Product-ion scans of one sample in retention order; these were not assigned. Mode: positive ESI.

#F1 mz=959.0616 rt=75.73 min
[942.257, 100%];[941.313, 49%];[901.169, 14%];[940.308, 12%];[924.400, 10%];[898.908, 8%];[923.310, 4%];[861.142, 3%];[631.928, 3%];[913.553, 3%];[922.460, 3%];[915.366, 3%];[860.129, 2%];[594.874, 2%];[679.244, 2%];[732.209, 2%];[697.436, 2%]

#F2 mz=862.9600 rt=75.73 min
[300.326, 100%];[301.330, 65%];[862.960, 56%];[356.389, 49%];[357.392, 43%];[296.331, 29%];[297.335, 20%];[843.946, 16%];[352.394, 14%];[353.397, 13%];[282.316, 12%];[844.948, 11%];[283.319, 9%];[338.378, 8%];[302.333, 8%];[328.358, 8%];[339.382, 7%];[358.395, 6%];[329.361, 6%];[272.295, 4%];[298.338, 3%];[324.362, 2%]

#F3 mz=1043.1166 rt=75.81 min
[195.029, 100%];[97.020, 98%];[252.116, 87%];[234.936, 87%];[106.027, 87%];[476.213, 86%];[424.349, 79%]

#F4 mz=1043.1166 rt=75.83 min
[1009.479, 100%];[1027.384, 43%];[1026.501, 24%];[970.424, 13%];[991.398, 13%];[1025.640, 11%];[1008.695, 8%];[1000.177, 3%];[539.841, 3%];[1028.052, 3%];[986.429, 3%];[988.302, 3%];[1010.491, 3%];[538.830, 3%];[595.017, 2%];[791.783, 2%];[984.930, 2%];[951.474, 2%]

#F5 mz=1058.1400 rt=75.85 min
[1041.404, 100%];[1040.258, 84%];[1023.414, 34%];[1000.341, 14%];[1005.509, 10%];[997.318, 9%];[973.409, 8%];[1042.465, 8%];[1011.327, 8%];[981.941, 7%];[1022.503, 7%];[832.786, 7%];[801.890, 7%];[805.666, 7%];[945.364, 6%];[709.971, 6%];[630.709, 6%];[1013.556, 6%];[998.330, 6%];[995.634, 6%];[984.580, 6%];[803.004, 6%];[914.384, 6%];[1014.382, 6%];[935.161, 6%];[860.262, 6%];[444.239, 5%];[1026.480, 5%];[900.520, 5%];[749.786, 5%];[937.264, 5%];[806.828, 5%];[762.386, 5%];[817.912, 5%];[365.367, 5%];[1012.447, 5%]

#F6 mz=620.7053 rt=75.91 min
[602.766, 100%]

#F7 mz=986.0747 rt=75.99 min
[970.329, 100%];[969.423, 51%];[968.423, 15%];[952.347, 9%];[928.292, 7%];[951.382, 6%];[927.199, 5%];[926.342, 4%];[632.088, 3%];[929.115, 3%];[665.071, 2%];[702.610, 2%];[943.583, 2%]

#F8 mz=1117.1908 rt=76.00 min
[1099.387, 100%];[1057.634, 18%];[1039.255, 17%];[1058.439, 17%];[1089.314, 16%];[1081.964, 15%];[782.839, 15%];[864.837, 13%];[1061.358, 13%];[977.059, 12%];[1064.595, 12%];[743.126, 11%];[1009.825, 11%];[1021.468, 11%];[926.030, 11%];[1100.320, 10%];[1052.549, 10%];[627.776, 9%];[940.011, 9%];[1075.239, 8%];[888.355, 8%];[593.856, 7%];[682.918, 7%];[775.293, 7%];[1101.152, 7%];[864.044, 7%];[555.756, 7%];[647.459, 6%];[804.900, 6%];[1047.403, 6%];[756.844, 6%];[747.034, 6%];[967.373, 5%];[421.680, 5%];[1073.797, 5%];[994.089, 5%]

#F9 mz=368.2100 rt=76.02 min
[132.138, 100%];[340.361, 2%];[310.005, 2%]

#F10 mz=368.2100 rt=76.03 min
[132.111, 100%];[350.423, 27%];[351.408, 18%];[308.349, 9%];[310.303, 7%];[291.700, 2%]

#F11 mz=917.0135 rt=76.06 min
[900.206, 100%];[899.218, 71%];[591.958, 7%];[552.667, 6%];[857.243, 6%];[857.962, 6%];[882.166, 6%];[873.193, 6%];[881.101, 5%];[763.005, 4%];[733.145, 4%];[883.327, 4%];[851.847, 4%];[874.256, 3%];[649.201, 3%];[632.901, 3%];[886.734, 3%];[507.942, 3%];[888.243, 2%];[829.911, 2%];[858.794, 2%];[381.682, 2%];[647.958, 2%];[620.065, 2%];[379.307, 2%];[690.018, 2%];[592.781, 2%];[608.953, 2%];[743.982, 2%];[436.491, 2%];[674.490, 2%];[593.907, 2%]

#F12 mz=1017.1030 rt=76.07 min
[1000.463, 100%];[999.142, 12%];[982.452, 4%]

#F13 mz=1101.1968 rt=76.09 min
[1084.445, 100%];[1083.487, 89%];[689.910, 78%];[802.072, 69%];[800.132, 53%];[1066.513, 48%];[715.933, 46%];[605.821, 38%];[577.897, 33%];[717.938, 31%];[828.129, 27%];[661.916, 25%];[1048.500, 21%];[687.952, 14%];[1041.488, 13%];[1043.514, 12%];[856.216, 9%];[1065.214, 9%];[1015.963, 9%];[827.094, 9%];[510.950, 8%];[1045.466, 8%];[1047.765, 8%];[858.836, 7%];[1055.578, 7%];[623.069, 7%];[803.512, 7%];[1005.531, 7%];[690.533, 6%];[774.284, 6%];[669.970, 6%];[1069.316, 6%];[970.606, 6%];[1058.657, 6%];[1016.905, 5%];[608.193, 5%]

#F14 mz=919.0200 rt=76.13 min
[902.330, 100%];[901.237, 61%];[900.350, 24%];[861.081, 13%];[860.189, 13%];[859.355, 12%];[907.044, 11%];[858.646, 11%];[883.645, 11%];[356.910, 8%];[866.041, 7%];[873.697, 7%];[888.447, 7%];[594.945, 6%];[834.537, 6%];[595.906, 6%];[638.806, 5%];[663.144, 4%];[799.866, 4%];[667.674, 4%];[713.646, 4%];[747.133, 4%];[772.751, 4%];[831.915, 4%];[756.896, 4%];[805.228, 4%];[841.142, 3%];[606.885, 3%];[773.759, 3%];[775.241, 3%];[691.072, 3%];[884.401, 3%];[635.002, 3%];[634.229, 3%];[605.266, 3%];[889.410, 3%]

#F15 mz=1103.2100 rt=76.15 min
[1085.433, 100%];[1043.374, 34%];[1073.633, 24%];[1047.485, 19%];[1044.298, 18%];[847.411, 16%];[951.390, 15%];[831.153, 10%];[727.196, 10%];[1087.000, 10%];[930.489, 10%];[690.973, 10%];[513.821, 9%];[1025.840, 8%];[578.849, 8%];[925.226, 8%];[969.948, 8%];[850.211, 7%];[1016.478, 7%];[943.940, 7%];[1062.514, 7%];[955.714, 7%];[1067.337, 7%];[829.278, 7%];[985.195, 6%];[1058.312, 6%];[919.251, 6%];[337.312, 6%];[803.949, 6%];[1094.515, 6%];[818.750, 5%];[619.862, 5%];[828.128, 5%];[755.407, 5%];[659.628, 5%];[556.714, 5%]

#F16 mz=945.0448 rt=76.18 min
[928.249, 100%];[927.249, 28%];[925.784, 4%]

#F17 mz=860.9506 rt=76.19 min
[860.952, 100%];[300.326, 25%];[356.389, 14%];[296.331, 6%];[842.941, 4%];[352.394, 3%];[282.316, 3%];[328.357, 2%];[338.378, 2%];[272.296, 1%];[184.073, 1%]

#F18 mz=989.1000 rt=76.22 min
[972.295, 100%];[971.300, 42%];[970.265, 14%];[929.531, 6%];[928.774, 3%];[954.386, 3%];[953.745, 3%];[932.306, 2%];[293.274, 2%];[664.983, 2%]

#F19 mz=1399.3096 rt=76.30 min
[1383.746, 100%];[1382.764, 11%];[1382.022, 7%];[1227.739, 6%];[1159.551, 6%];[395.651, 5%];[1312.979, 5%];[1340.843, 5%];[1341.863, 4%];[960.172, 4%];[682.792, 4%];[529.735, 4%];[1191.539, 4%];[1342.836, 4%];[818.071, 4%];[1091.537, 4%];[1148.305, 4%];[954.973, 3%];[545.685, 3%];[477.698, 3%];[639.918, 3%];[836.238, 3%];[850.841, 3%];[463.704, 3%];[1301.638, 3%];[961.729, 3%];[1300.054, 3%];[697.199, 3%];[688.057, 3%];[1339.790, 3%];[1274.898, 3%];[1326.967, 3%];[1343.952, 3%];[1249.776, 2%];[1263.736, 2%];[325.671, 2%]

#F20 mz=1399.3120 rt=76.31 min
[1382.823, 100%];[1381.813, 9%];[1096.440, 7%];[543.759, 7%];[954.252, 6%];[1022.429, 6%];[1380.994, 6%];[1090.403, 6%];[892.192, 5%];[1122.478, 5%];[1147.200, 5%];[477.792, 5%];[517.801, 5%];[1158.518, 5%];[750.011, 4%];[1272.673, 4%];[1036.463, 4%];[557.877, 4%];[1226.583, 4%];[489.663, 4%];[449.741, 4%];[667.958, 4%];[900.252, 4%];[1082.153, 4%];[533.779, 3%];[1342.898, 3%];[601.846, 3%];[597.811, 3%];[960.156, 3%];[832.124, 3%];[653.901, 3%];[475.654, 3%];[816.127, 3%];[1286.898, 3%];[427.519, 3%];[599.811, 3%]

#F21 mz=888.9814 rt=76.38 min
[888.983, 100%];[356.389, 16%];[300.326, 11%];[328.357, 10%];[870.974, 4%];[352.394, 3%];[272.295, 3%];[324.362, 2%];[296.331, 2%];[338.378, 2%];[310.347, 1%];[282.316, 1%];[268.300, 1%];[384.420, 1%]

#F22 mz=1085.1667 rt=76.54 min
[184.073, 100%];[441.997, 3%];[599.520, 3%];[553.531, 2%];[106.915, 2%];[507.746, 2%];[100.112, 2%];[579.968, 2%];[918.655, 2%];[737.820, 2%];[622.518, 2%];[138.115, 2%]

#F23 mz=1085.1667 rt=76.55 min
[1050.466, 100%];[1068.482, 46%];[1067.545, 30%];[1032.432, 17%];[1049.480, 10%];[1011.453, 8%];[1066.633, 6%];[1025.361, 4%];[1026.246, 4%];[832.907, 3%];[1051.666, 3%];[1000.264, 2%]

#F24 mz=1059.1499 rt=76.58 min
[184.073, 100%];[201.127, 84%];[185.076, 8%];[173.095, 8%];[219.139, 6%];[793.787, 5%];[555.023, 4%];[494.423, 4%];[680.733, 4%];[100.033, 4%];[492.425, 4%];[426.460, 4%];[571.859, 4%];[110.923, 4%];[413.735, 3%];[107.946, 3%];[776.343, 3%]

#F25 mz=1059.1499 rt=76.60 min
[1043.463, 100%];[1042.338, 16%];[906.313, 9%];[1000.026, 4%];[1007.403, 4%];[1025.445, 4%];[1044.271, 4%];[921.543, 2%];[774.848, 2%]

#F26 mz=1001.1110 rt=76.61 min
[1001.102, 100%];[184.074, 11%];[882.287, 5%];[140.144, 5%];[300.326, 5%];[724.468, 5%];[295.287, 5%];[690.973, 5%];[141.144, 5%];[628.212, 5%];[728.685, 5%];[773.371, 5%];[109.101, 5%];[895.787, 4%];[157.078, 4%];[131.919, 4%];[97.101, 4%];[100.996, 4%]

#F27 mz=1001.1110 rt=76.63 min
[984.438, 100%];[983.275, 63%];[941.851, 18%];[966.304, 11%];[965.357, 7%];[985.235, 6%];[958.310, 5%];[858.976, 5%];[939.013, 5%];[942.958, 4%];[689.025, 4%];[956.274, 4%];[967.217, 4%];[817.976, 3%];[915.971, 3%];[854.294, 3%];[971.515, 3%];[723.859, 3%];[913.279, 3%];[654.775, 3%];[903.407, 3%];[962.146, 3%];[418.497, 3%];[897.324, 3%];[970.709, 2%];[931.585, 2%];[927.927, 2%];[721.649, 2%];[656.864, 2%];[949.562, 2%];[622.892, 2%];[407.710, 2%];[661.033, 2%];[773.519, 2%];[768.305, 2%]

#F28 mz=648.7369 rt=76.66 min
[648.737, 100%];[340.393, 1%]

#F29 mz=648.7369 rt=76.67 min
[630.827, 100%]

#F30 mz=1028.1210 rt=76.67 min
[1028.131, 100%];[184.073, 27%];[435.229, 9%];[91.028, 8%];[173.838, 7%];[579.417, 7%];[574.649, 7%];[111.042, 7%];[124.867, 6%];[123.113, 6%];[448.111, 6%];[139.906, 6%]

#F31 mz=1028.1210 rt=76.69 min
[1011.437, 100%];[1012.365, 74%];[1010.587, 46%];[944.397, 19%];[999.298, 14%];[994.540, 13%];[971.862, 12%];[969.103, 11%];[993.349, 10%];[945.384, 9%];[745.036, 9%];[872.028, 8%];[979.574, 8%];[673.946, 7%];[927.400, 7%];[706.114, 7%];[995.673, 7%];[369.409, 7%];[955.395, 7%];[314.353, 7%];[623.976, 6%];[856.867, 6%];[1000.984, 6%];[948.227, 5%];[746.712, 5%];[237.221, 5%];[986.589, 5%];[853.353, 5%];[1013.219, 5%];[929.827, 5%];[889.202, 5%];[970.131, 5%];[841.851, 4%];[873.560, 4%];[622.962, 4%];[953.123, 4%]

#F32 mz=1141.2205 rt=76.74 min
[1123.424, 100%];[1124.574, 21%];[1133.059, 13%];[1106.550, 11%];[936.874, 10%];[1098.703, 8%];[1103.887, 8%];[966.380, 7%];[952.314, 7%];[1076.196, 7%];[1109.682, 7%];[1125.386, 6%];[730.315, 6%];[1043.599, 6%];[1079.042, 6%];[819.170, 6%];[1081.665, 6%];[1113.739, 6%];[981.290, 6%];[875.090, 6%];[743.788, 6%];[1080.213, 6%];[926.272, 5%];[876.043, 5%];[581.597, 5%];[266.171, 4%];[860.439, 4%];[918.124, 4%];[392.693, 4%];[772.082, 4%];[909.194, 4%];[1067.557, 4%];[815.434, 4%];[1011.323, 4%];[1065.542, 4%];[807.100, 4%]

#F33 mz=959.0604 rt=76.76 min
[942.311, 100%];[941.346, 55%];[646.895, 27%];[647.818, 11%];[940.536, 5%]

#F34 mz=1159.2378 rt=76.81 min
[1141.623, 100%];[1099.469, 47%];[1074.950, 29%];[1100.787, 24%];[1112.123, 23%];[1142.529, 18%];[1087.492, 15%];[898.100, 14%];[1048.627, 13%];[1109.375, 12%];[1150.989, 12%];[894.949, 11%];[1157.664, 11%];[1063.430, 10%];[334.387, 10%];[498.024, 9%];[1101.591, 9%];[1008.883, 9%];[1106.621, 9%];[1076.769, 9%];[1027.201, 8%];[934.118, 8%];[492.963, 8%];[685.745, 8%];[1028.778, 7%];[700.959, 7%];[832.000, 7%];[520.901, 7%];[1013.496, 7%];[1010.446, 7%];[948.166, 6%];[1069.506, 6%];[907.395, 6%];[1041.377, 6%];[826.824, 6%];[1081.207, 6%]

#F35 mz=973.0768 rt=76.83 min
[973.073, 100%];[300.325, 6%];[356.388, 3%];[955.068, 3%];[97.102, 3%];[956.082, 2%];[173.070, 2%];[719.896, 2%];[425.514, 2%];[368.140, 2%];[792.300, 2%];[227.202, 2%];[650.699, 2%];[612.478, 2%];[109.102, 2%];[603.993, 2%];[149.835, 2%];[876.925, 2%];[214.033, 2%];[114.056, 1%]

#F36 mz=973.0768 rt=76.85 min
[956.347, 100%];[955.456, 54%];[954.360, 13%];[914.194, 5%];[913.191, 5%];[937.373, 5%];[915.026, 4%];[810.979, 4%];[938.531, 4%];[742.177, 3%];[692.949, 3%];[605.805, 3%];[829.319, 3%];[912.198, 2%];[608.991, 2%];[633.048, 2%];[939.436, 2%];[928.014, 2%];[941.464, 2%]

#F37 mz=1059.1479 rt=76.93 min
[184.073, 100%];[184.048, 3%];[478.949, 3%];[779.108, 3%];[709.360, 3%];[125.001, 3%];[98.881, 3%];[643.619, 2%];[196.121, 2%];[657.743, 2%];[393.347, 2%];[443.678, 2%]

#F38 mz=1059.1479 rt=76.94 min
[1042.449, 100%];[1041.379, 61%];[1023.453, 8%];[1040.751, 7%];[999.389, 6%];[1002.266, 4%];[1013.314, 3%];[807.850, 3%];[1001.290, 3%];[595.557, 3%];[897.935, 3%];[610.811, 3%];[849.087, 3%];[1025.492, 3%];[1024.430, 3%];[1006.607, 3%];[1000.439, 2%];[711.784, 2%];[981.399, 2%];[1049.905, 2%];[532.824, 2%];[1015.158, 2%];[845.191, 2%];[575.662, 2%];[1014.442, 2%];[535.704, 2%]

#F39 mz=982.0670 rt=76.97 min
[964.321, 100%];[963.661, 19%];[965.043, 17%];[786.137, 13%];[884.244, 11%];[922.590, 10%];[926.391, 10%];[898.205, 9%];[814.268, 8%];[547.988, 8%];[589.912, 7%];[519.859, 7%];[688.006, 7%];[758.046, 6%];[659.982, 6%];[921.881, 6%];[842.275, 6%];[449.704, 6%];[896.626, 6%];[772.227, 6%];[618.058, 6%];[505.899, 6%];[856.265, 6%];[533.755, 6%];[575.818, 5%];[965.720, 5%];[912.390, 5%];[952.420, 5%];[828.191, 5%];[924.203, 5%];[673.925, 5%];[435.678, 5%];[870.303, 5%];[561.901, 5%];[866.209, 4%];[631.990, 4%]

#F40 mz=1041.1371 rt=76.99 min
[1023.429, 100%];[1024.371, 55%];[1006.487, 19%];[983.395, 17%];[1005.490, 12%];[985.532, 12%];[999.283, 10%];[982.169, 9%];[663.142, 9%];[1009.539, 8%];[1025.479, 8%];[981.135, 8%];[998.004, 6%];[536.862, 4%];[996.676, 4%];[739.972, 4%];[980.341, 4%];[989.387, 4%];[845.684, 4%];[501.823, 3%];[603.833, 3%];[963.549, 3%];[691.895, 3%];[915.400, 3%];[909.540, 3%];[895.149, 3%];[517.482, 3%];[923.278, 3%];[984.474, 3%];[775.064, 3%];[578.837, 3%];[922.531, 3%];[957.582, 3%];[605.734, 2%];[943.086, 2%];[969.434, 2%]

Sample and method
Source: Homo sapiens
Instrument: LTQ Orbitrap Velos
Preparation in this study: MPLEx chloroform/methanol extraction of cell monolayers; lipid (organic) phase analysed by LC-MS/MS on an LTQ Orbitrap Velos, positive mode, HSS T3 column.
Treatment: mock infection
Time: 12 h
Material: primary human airway epithelial cells
Method: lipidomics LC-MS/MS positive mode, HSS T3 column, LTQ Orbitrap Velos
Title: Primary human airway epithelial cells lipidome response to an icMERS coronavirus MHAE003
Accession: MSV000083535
